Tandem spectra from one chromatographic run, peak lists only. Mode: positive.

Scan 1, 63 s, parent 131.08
70.0198   65, 71.9587   19, 74.0485   54, 75.0289   12, 84.8727   713, 85.9494   160, 86.9730   175, 89.8973   999, 101.0574   161, 102.9363   22, 103.8939   14, 109.9252   421, 113.0170   579, 113.9367   940, 118.8627   120, 127.8328   19

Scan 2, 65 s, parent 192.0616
94.9566   24, 118.9448   296, 124.9923   26, 132.0964   19, 136.0117   65, 144.9232   44, 145.9330   103, 148.0790   44, 149.8869   250, 150.8534   999, 156.1183   128, 163.0731   31, 164.0314   146, 164.8434   22, 169.2063   15, 172.9854   25, 174.0744   164, 179.8656   172

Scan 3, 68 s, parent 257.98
199.0147   303, 212.0535   70, 213.9906   49, 215.0424   94, 215.7873   152, 216.8950   999, 227.9647   35, 230.0684   27, 230.9350   36, 234.1525   27, 234.8275   263, 237.0109   96, 239.7518   776, 241.1161   31, 243.8507   32, 246.0359   78, 247.9489   35, 248.8881   34

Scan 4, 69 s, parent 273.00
164.9980   11, 184.9793   15, 198.9549   22, 227.0408   79, 228.9114   164, 230.1347   16, 230.9326   77, 231.8853   999, 236.0712   13, 245.0433   72, 247.0178   12, 249.7697   215, 252.0268   47, 254.1692   18, 255.0386   161, 261.0655   47, 264.1894   25, 268.0759   17

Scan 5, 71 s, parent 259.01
187.0555   98, 198.9839   180, 212.0978   62, 213.0207   207, 214.9867   213, 217.1002   211, 217.9904   999, 221.7614   82, 228.8489   118, 230.9739   224, 235.7738   166, 237.8379   436, 239.0563   100, 240.9648   712, 245.0058   88, 246.1643   175, 247.1425   255, 248.0824   40

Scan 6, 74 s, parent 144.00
72.0809   235, 73.9585   96, 82.8664   78, 84.9316   213, 87.0318   40, 87.9069   172, 97.0314   31, 98.1319   267, 101.0358   49, 101.9667   253, 103.0088   281, 108.0409   28, 114.1146   58, 116.0603   241, 119.9856   121, 120.8726   24, 125.9128   999, 127.0618   105

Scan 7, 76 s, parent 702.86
226.9538   19, 362.7860   44, 430.7509   416, 498.1651   10, 498.6788   140, 566.7601   999, 634.5558   389

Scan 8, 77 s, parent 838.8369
362.6907   18, 430.6807   85, 498.7476   45, 566.6671   268, 634.6389   200, 702.5711   999, 770.5192   413, 804.6110   14

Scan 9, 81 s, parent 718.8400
242.9336   16, 378.6952   32, 430.8610   51, 446.8212   445, 566.7434   79, 582.0779   36, 582.6404   999, 634.6714   56, 650.6503   373

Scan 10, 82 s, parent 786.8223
242.8974   16, 378.7333   50, 430.8010   40, 446.7574   108, 498.8181   25, 566.6819   63, 582.5983   231, 634.5693   71, 650.6132   999, 702.6790   97, 718.5847   593

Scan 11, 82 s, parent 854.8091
378.6578   13, 430.8935   17, 446.7617   76, 498.6857   41, 566.7233   39, 582.5923   296, 583.1035   17, 624.7683   11, 634.7316   49, 650.5699   215, 702.6786   97, 718.5064   999, 770.8174   10, 785.7411   12, 786.5414   365

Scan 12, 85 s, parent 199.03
80.9204   63, 82.9452   94, 86.0059   22, 92.9315   62, 94.8971   72, 96.9172   130, 99.9546   49, 106.9632   67, 110.9771   44, 114.0158   50, 120.9844   75, 125.0284   23, 128.0126   41, 139.1371   24, 157.9120   999, 163.0905   32, 180.0970   23, 181.0103   57

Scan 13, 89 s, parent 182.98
104.9706   12, 141.8415   999, 147.0244   23, 156.0779   18, 165.0345   189, 174.1612   155

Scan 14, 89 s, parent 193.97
57.9117   13, 99.0596   14, 117.1392   12, 119.9049   12, 134.9552   83, 151.9707   32, 152.8105   876, 157.0748   103, 158.1997   11, 166.0204   31, 170.9565   44, 174.0469   34, 175.0589   999, 176.0775   165, 176.9297   14

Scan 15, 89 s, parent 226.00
100.0144   40, 100.8939   14, 126.9220   17, 144.0204   10, 161.9102   13, 166.1539   45, 169.1729   10, 170.1644   20, 181.0941   12, 182.0861   30, 183.1479   13, 184.2375   16, 184.9914   179, 194.1826   13, 198.1043   15, 207.9743   999

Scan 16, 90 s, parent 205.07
90.9467   181, 118.0591   35, 120.9986   31, 131.0994   30, 135.0942   33, 136.0708   26, 144.8339   33, 147.0132   62, 149.0780   19, 158.8323   151, 161.0412   102, 162.0244   35, 163.0560   66, 163.9357   38, 177.1054   119, 186.9759   999, 188.1016   94, 205.0668   306

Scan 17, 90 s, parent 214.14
116.0683   41, 120.9816   63, 141.0338   187, 155.0664   59, 156.0108   235, 157.9262   999, 167.9943   136, 169.0905   44, 170.0907   77, 170.9548   52, 173.0851   170, 176.9270   100, 186.1046   127, 187.0725   60, 190.8337   84, 195.9075   670, 197.1146   220, 205.8050   76

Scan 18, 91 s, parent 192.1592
99.0807   10, 117.1284   25, 151.8532   249, 156.0055   28, 157.1156   121, 174.0755   219, 175.1222   999

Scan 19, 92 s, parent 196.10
94.9680   74, 123.9758   56, 133.0418   92, 136.0793   206, 150.0389   167, 150.9306   109, 151.9919   134, 153.0096   137, 153.9817   124, 154.8655   999, 161.0711   319, 167.9449   60, 168.7945   76, 175.0629   368, 178.1225   325, 179.0252   82, 184.1473   55, 196.0998   429

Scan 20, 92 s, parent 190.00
99.9726   39, 113.8640   85, 114.9296   64, 123.8785   75, 129.9203   165, 144.1079   109, 144.8632   167, 146.0968   250, 148.0565   235, 148.8085   547, 153.9674   76, 157.8817   199, 159.0121   42, 162.1066   105, 170.8473   101, 172.0519   999, 172.9412   140, 180.9547   112

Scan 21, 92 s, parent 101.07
54.9871   68, 57.0387   17, 58.9990   353, 59.8946   999, 73.0152   43, 83.9918   78

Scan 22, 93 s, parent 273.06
143.0240   14, 159.0285   20, 160.8291   11, 198.9588   20, 205.0079   999, 220.9464   17, 226.9387   573, 231.9128   22, 236.9077   102, 241.1100   30, 244.9787   24, 254.9665   138, 256.0974   28

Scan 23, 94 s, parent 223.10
105.0153   12, 165.1369   10, 176.9199   999, 181.8579   536, 199.8874   127, 205.1015   41, 206.0909   21, 207.1648   59

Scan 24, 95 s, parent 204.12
59.9049   122, 84.9143   999, 122.0283   11, 126.0031   20, 144.0527   52, 144.9573   824, 157.8822   26, 162.0356   23, 168.0721   30, 169.1092   10, 175.9757   13, 186.0345   148, 186.9336   199, 188.9904   12

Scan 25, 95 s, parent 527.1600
203.1891   17, 341.1131   13, 347.1149   254, 365.2005   130, 407.1459   19, 413.1924   23, 420.2150   22, 431.3883   16, 437.0671   775, 438.1230   108, 460.0916   14, 467.1207   34, 480.9756   47, 491.5336   29, 509.0652   999, 509.7474   72, 510.3593   97, 517.6054   54

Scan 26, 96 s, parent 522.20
324.9108   714, 338.1199   23, 340.7773   23, 366.2895   58, 384.9163   36, 408.1370   89, 422.2098   46, 447.7696   105, 454.9785   64, 463.2597   51, 478.1826   161, 481.0000   20, 484.0915   72, 485.8303   183, 486.7671   999, 503.2598   62, 504.1540   69, 504.7605   629

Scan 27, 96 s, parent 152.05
69.9256   51, 96.0017   113, 104.9687   28, 106.9544   25, 107.9312   156, 110.0137   188, 110.8423   999, 112.0507   74, 121.0377   14, 123.9472   181, 125.0452   86, 128.9382   32, 133.9633   387, 135.0258   384, 142.8479   23

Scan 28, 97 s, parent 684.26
324.9509   999, 340.9927   245, 395.2409   220, 428.9818   413, 486.6821   609, 555.1953   172, 619.8509   383, 630.4180   362, 649.0834   43, 650.9167   67, 652.8969   441, 666.7283   937

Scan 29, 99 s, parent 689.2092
275.2125   18, 347.1242   57, 365.1572   349, 437.1232   49, 493.2304   48, 509.1166   574, 510.3385   14, 527.1351   457, 528.1949   14, 569.3697   48, 581.0942   44, 599.0709   999, 600.0479   155, 629.2980   120, 642.8884   17, 670.4129   25, 671.2014   842, 672.2573   33

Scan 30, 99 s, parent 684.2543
324.8110   146, 339.9513   78, 341.1162   165, 430.2286   228, 442.2578   171, 487.0101   158, 506.1478   255, 527.9860   137, 548.7726   539, 594.8802   96, 640.1158   106, 641.0411   123, 648.6991   58, 649.9307   516, 655.1692   147, 665.4438   93, 666.8101   987, 667.8757   999

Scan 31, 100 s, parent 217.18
72.9922   131, 109.0259   70, 110.8615   219, 116.0181   118, 126.9608   87, 129.1468   119, 145.0414   156, 154.9757   557, 157.0330   65, 170.9891   75, 173.0467   561, 174.9374   72, 175.9050   265, 176.8652   62, 184.9610   140, 189.0496   100, 198.9476   999, 207.7710   77

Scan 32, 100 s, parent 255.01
109.0538   116, 130.0362   558, 140.9810   78, 163.0209   101, 195.9152   82, 197.0926   93, 209.1027   176, 210.1367   231, 213.2304   106, 213.7660   126, 219.1548   189, 223.2238   73, 224.9616   110, 236.2580   140, 237.0429   999, 238.0508   74, 245.0894   119, 246.7396   93

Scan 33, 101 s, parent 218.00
111.1061   94, 116.0394   199, 128.9128   51, 131.9884   42, 150.0530   47, 155.0363   333, 161.0572   57, 172.0175   90, 173.1285   67, 174.1833   116, 175.9398   129, 176.8991   999, 188.9995   101, 191.0353   87, 197.2329   135, 199.2392   125, 200.0461   475, 200.9554   571

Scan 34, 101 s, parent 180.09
87.9509   111, 97.9261   97, 111.9581   63, 119.8677   148, 124.1205   78, 132.0961   145, 133.0584   91, 133.8615   261, 135.8690   103, 138.9361   774, 152.0232   421, 153.0694   261, 156.8876   155, 162.0188   999, 162.9858   959, 171.1915   478, 171.8041   203, 175.1805   185

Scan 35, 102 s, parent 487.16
232.8333   42, 287.0840   98, 288.7873   62, 294.9167   49, 328.9937   141, 351.0039   118, 361.0326   192, 372.9582   100, 406.9498   70, 429.2018   359, 441.0087   999, 441.9188   339, 442.5315   60, 450.9974   565, 452.0461   130, 468.5201   738, 469.2682   210

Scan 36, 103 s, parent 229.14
70.9696   28, 82.9511   41, 110.9404   34, 128.8881   192, 146.9200   314, 150.9604   42, 155.1320   31, 172.8775   46, 183.0030   52, 186.9946   28, 187.8986   146, 193.0634   85, 201.1751   27, 206.1346   28, 210.9620   999, 212.1148   54, 214.9332   44, 229.1369   108

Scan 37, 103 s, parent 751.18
516.3361   96, 542.9612   175, 704.4208   168, 705.1154   999, 714.5834   10

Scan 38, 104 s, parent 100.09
58.9840   999, 71.0491   82, 72.0870   414, 81.8710   149, 83.0511   819, 85.1180   77

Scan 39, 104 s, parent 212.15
93.8915   375, 95.0417   51, 119.0310   258, 124.0963   64, 129.9057   70, 133.1120   41, 135.1331   29, 137.1165   36, 137.9414   49, 150.1960   49, 165.9534   112, 167.8975   72, 170.0924   981, 170.9815   363, 184.1102   43, 194.1781   608, 195.0603   863, 212.1483   999

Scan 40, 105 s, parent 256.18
80.9268   94, 106.9554   117, 130.0488   478, 131.1335   280, 135.9928   95, 142.0052   145, 156.8643   113, 160.1416   185, 194.0574   187, 197.1697   105, 198.0571   208, 212.1780   164, 213.8251   124, 215.1042   676, 219.0885   115, 220.0498   256, 237.9778   999, 239.0439   634

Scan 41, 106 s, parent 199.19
69.9963   172, 80.9859   123, 81.9480   119, 82.9620   263, 84.0614   272, 86.0719   127, 95.0376   153, 97.0256   199, 97.9495   174, 107.0226   135, 108.0406   243, 110.9919   368, 112.0369   144, 122.0795   159, 157.0665   192, 158.0124   999, 162.9157   142, 181.0421   678

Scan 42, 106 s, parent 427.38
129.0245   281, 140.9354   58, 146.9257   29, 148.9986   60, 185.1600   18, 268.0332   19, 268.9485   999, 286.9437   565, 326.1819   24, 408.8485   29

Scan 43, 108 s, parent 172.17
71.9194   999, 72.9880   40, 88.9102   385, 89.9244   314, 98.0912   17, 112.0037   17, 113.0340   39, 113.9951   34, 115.9680   475, 122.9887   125, 124.9168   17, 125.9088   439, 128.1249   13, 130.0724   67, 130.8782   28, 143.9298   66, 153.9875   315, 154.9831   590

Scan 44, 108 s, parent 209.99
69.9105   55, 146.0634   92, 146.9768   258, 147.9850   82, 148.9961   56, 150.0639   85, 151.1288   109, 153.9974   501, 163.0821   116, 167.1881   105, 168.8569   999, 174.0634   258, 183.1810   76, 191.2459   370, 191.9741   564, 193.1438   496, 194.0557   351, 195.0266   85

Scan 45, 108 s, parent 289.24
94.9088   160, 118.0275   135, 135.9778   162, 144.9079   320, 162.0415   236, 162.9466   114, 185.9558   100, 219.7942   95, 226.2819   155, 230.1935   131, 231.1162   102, 235.7909   105, 246.0957   331, 247.1710   121, 253.0199   245, 271.0165   999, 272.1163   390, 275.1217   89

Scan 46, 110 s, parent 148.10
61.9766   31, 85.9728   42, 87.8650   26, 89.0000   11, 101.9358   217, 103.9065   169, 106.0555   109, 117.0034   63, 119.0525   91, 119.8751   999, 120.9989   93, 130.0314   731, 131.0285   49

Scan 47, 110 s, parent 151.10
62.8955   16, 82.9348   14, 88.8773   999, 94.8963   27, 107.0092   122, 108.9862   79, 109.9942   179, 122.9798   57, 124.0653   11, 132.9590   821, 133.8885   43

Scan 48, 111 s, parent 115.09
57.0403   22, 57.9147   42, 69.0700   85, 72.0437   744, 72.9256   226, 73.9356   999, 80.0367   139, 82.9809   43, 87.0234   462, 88.0428   567, 96.1211   18, 96.8722   787, 97.9498   120

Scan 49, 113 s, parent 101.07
54.9522   171, 57.0133   24, 57.9976   43, 71.9967   47, 73.8952   29, 82.8808   999

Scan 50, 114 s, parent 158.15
59.0215   33, 60.0444   26, 84.8775   56, 87.9807   54, 98.0107   29, 100.1127   81, 101.9574   999, 106.9497   201, 112.0990   39, 114.8837   29, 116.0269   171, 116.8375   845, 126.1472   90, 128.0883   83, 130.1216   72, 131.0443   105, 139.9152   211, 141.1005   66

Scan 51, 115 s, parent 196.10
66.8847   238, 80.8700   484, 84.0888   431, 95.0854   560, 107.0460   244, 112.0632   291, 118.8958   300, 126.0726   287, 133.1267   884, 149.1945   300, 151.1253   331, 154.1709   284, 155.0554   517, 161.0864   580, 168.1208   156, 168.9780   226, 178.0678   999, 179.1891   587

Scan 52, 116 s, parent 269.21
106.9481   159, 129.9594   21, 135.8292   27, 136.9792   26, 155.0685   217, 163.1994   45, 164.8576   40, 203.1972   28, 209.1468   29, 211.1233   32, 215.2106   28, 223.0348   36, 223.9387   55, 228.0412   22, 233.2299   167, 241.1619   115, 251.1178   999, 251.9551   21

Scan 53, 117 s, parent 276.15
140.1312   154, 163.0338   188, 194.8174   806, 200.8333   82, 204.1667   87, 209.2018   311, 212.9167   57, 230.1956   660, 232.0915   499, 234.2668   419, 234.9974   999, 246.1375   509, 258.2056   285, 258.8688   106

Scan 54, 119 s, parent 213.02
87.9321   366, 93.9061   209, 94.9792   55, 107.0667   70, 116.0663   91, 117.0756   62, 118.9096   50, 123.8784   101, 143.1734   54, 156.9534   125, 159.1679   75, 163.0703   345, 167.1399   179, 170.1173   273, 171.0060   84, 176.9281   436, 193.9214   126, 195.0921   999

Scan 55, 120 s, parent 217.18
72.8983   424, 111.1370   194, 126.9533   450, 129.1087   81, 143.1301   92, 144.9908   213, 147.1152   114, 155.0590   691, 157.0604   111, 171.0202   158, 172.2131   260, 173.0880   627, 174.9221   247, 175.8396   132, 185.1548   280, 188.9605   94, 199.1855   999, 200.0026   174

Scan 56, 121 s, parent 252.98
109.0221   30, 120.9798   31, 128.0822   35, 133.0437   21, 136.0477   25, 138.0314   45, 155.0371   23, 171.1842   39, 197.0268   512, 207.0350   31, 209.0116   30, 212.0454   87, 214.8426   38, 217.9610   35, 224.1246   37, 235.9897   999, 236.9896   27, 249.0633   42

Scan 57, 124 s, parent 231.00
76.9222   52, 102.9158   44, 118.1182   66, 121.0109   52, 133.0655   72, 142.9115   126, 148.9199   45, 165.0869   96, 171.0439   33, 176.9429   38, 180.1523   64, 188.1498   145, 189.2084   300, 189.9818   167, 194.7852   999, 202.1148   91, 212.9776   355, 214.2076   36

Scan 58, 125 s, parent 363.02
129.0772   45, 148.9033   174, 233.1412   140, 247.0237   40, 247.9888   999, 251.3095   374, 258.1967   122, 259.0335   204, 273.2610   126, 295.1944   41, 313.3653   127, 317.0000   16, 321.8481   162, 345.0823   206, 346.0785   91

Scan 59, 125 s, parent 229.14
82.9546   14, 100.9226   33, 105.0629   14, 111.0064   53, 122.9129   15, 129.0078   405, 141.0031   40, 146.9909   388, 151.0769   49, 157.1604   16, 163.0581   15, 172.9286   31, 179.1766   15, 187.9623   30, 193.0174   169, 201.0308   31, 211.0306   999, 214.9591   38

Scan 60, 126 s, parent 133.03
67.0911   143, 71.0114   54, 71.9644   27, 74.0283   154, 86.9852   341, 87.9477   610, 88.9439   232, 90.0817   50, 90.9487   46, 92.1130   22, 97.0020   143, 101.0227   91, 102.8667   48, 113.0224   16, 114.9133   975, 115.9247   999

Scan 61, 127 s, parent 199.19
69.0106   29, 81.0785   35, 82.8777   93, 84.0224   56, 95.9633   61, 96.9549   38, 97.9679   70, 107.0322   65, 111.0722   81, 112.0580   40, 120.9585   32, 122.0547   40, 129.1453   34, 139.0737   47, 157.8473   352, 162.9955   44, 181.1105   274, 199.1866   999

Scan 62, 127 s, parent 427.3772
128.9924   285, 140.8386   39, 147.0349   12, 148.8882   48, 228.9593   42, 251.2795   10, 268.9748   999, 287.0131   398, 328.8693   14

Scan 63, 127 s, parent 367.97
199.9715   95, 219.0253   25, 252.8478   999, 268.8637   106, 279.0526   31, 315.2500   13, 322.0919   40, 325.7267   79, 326.8531   70, 331.9489   28, 349.2346   349, 350.0218   262

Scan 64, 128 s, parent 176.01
70.9871   130, 81.0318   31, 88.9689   141, 99.9400   156, 104.0452   32, 115.9359   155, 130.1330   79, 131.1531   251, 132.0035   134, 134.0744   212, 139.8727   39, 140.8294   46, 144.1203   269, 148.0041   143, 149.0572   79, 157.0751   35, 157.8895   999, 158.9265   304

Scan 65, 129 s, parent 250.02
123.0788   163, 123.9620   37, 151.8657   57, 167.8461   53, 171.1472   113, 175.9851   67, 190.8874   166, 193.0650   235, 194.7767   35, 204.0375   50, 208.8630   286, 213.7693   138, 220.9467   34, 222.2744   55, 226.8518   68, 231.2948   175, 232.2337   999, 232.7811   671

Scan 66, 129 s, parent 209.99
121.1295   39, 123.0298   74, 129.9636   999, 139.0921   39, 140.0116   112, 149.1707   35, 151.0566   53, 154.0186   266, 158.9158   74, 165.2169   101, 174.0705   100, 181.1615   74, 181.9216   80, 191.1157   172, 192.1480   308, 193.0600   330, 194.0381   118, 195.1313   85

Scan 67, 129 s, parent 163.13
54.9953   35, 67.8874   49, 73.0242   82, 73.9054   35, 89.0494   145, 91.0015   275, 104.1137   16, 105.0674   77, 107.0067   631, 117.0370   135, 120.9105   999, 121.8855   356, 131.1143   21, 135.0409   102, 136.1545   26, 139.9528   17, 144.8706   157, 146.0743   40

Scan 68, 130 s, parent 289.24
121.0000   38, 131.0061   162, 144.9825   999, 164.9430   127, 188.8607   144, 201.2413   195, 209.0042   164, 210.0063   245, 216.1314   72, 216.8800   255, 227.0820   189, 229.1293   769, 235.1528   221, 243.0881   413, 245.0388   719, 247.8490   955, 270.7384   693, 274.1686   155

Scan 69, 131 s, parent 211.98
94.9768   117, 106.0543   70, 111.1423   156, 119.0638   357, 123.9849   592, 141.0295   71, 150.9740   115, 152.0079   104, 155.0705   115, 165.1850   55, 169.0753   230, 170.1969   999, 170.8342   402, 175.8264   217, 183.0180   88, 183.9221   350, 194.0235   750, 195.0598   522

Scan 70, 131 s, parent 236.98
129.1134   69, 146.1502   87, 153.1109   116, 159.1284   206, 167.0162   70, 173.0805   78, 177.0595   108, 178.0512   127, 179.1201   326, 180.0818   999, 181.0139   384, 191.1415   299, 195.2100   100, 196.0091   69, 200.9374   103, 210.0759   109, 218.1012   153, 219.1690   388

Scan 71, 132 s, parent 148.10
60.9167   23, 101.9919   999, 103.9351   708, 107.0279   45, 116.0889   78, 118.0479   64, 127.1371   95, 128.1495   94, 129.9039   991, 131.0226   178, 138.9003   194

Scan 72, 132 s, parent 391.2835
149.0373   644, 150.1904   999, 151.0981   571, 168.0541   216, 169.0000   20, 195.0072   73, 257.0833   28, 262.0165   80, 262.7606   122, 272.9010   112, 278.9440   70, 279.9143   312, 281.1283   586, 295.2295   151, 312.8591   232, 322.3315   67, 323.2111   50, 375.2012   247

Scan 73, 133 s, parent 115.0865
53.9293   29, 55.9470   13, 58.0385   15, 58.9541   43, 67.0148   31, 69.0071   55, 71.9576   118, 72.9871   154, 80.0184   18, 83.0531   12, 85.1136   42, 85.9228   22, 86.9009   205, 87.9204   989, 94.0534   58, 96.8728   999, 98.0048   537

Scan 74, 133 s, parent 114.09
68.0206   51, 68.9523   70, 71.0500   57, 71.9212   43, 72.9754   999, 83.9282   16, 87.0224   173, 90.9596   10, 96.0496   473, 96.9350   311, 99.0596   13

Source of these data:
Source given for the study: sea water
Instrument: TSQ Vantage (Thermo Scientific)
Method: reverse phase LC, TSQ Vantage SRM, ESI
Setting: coastal bay, surface water
Material: surface seawater
Data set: MetaboLights MTBLS293 - GNPS Metabolites from surface seawater collected in Narragansett Bay
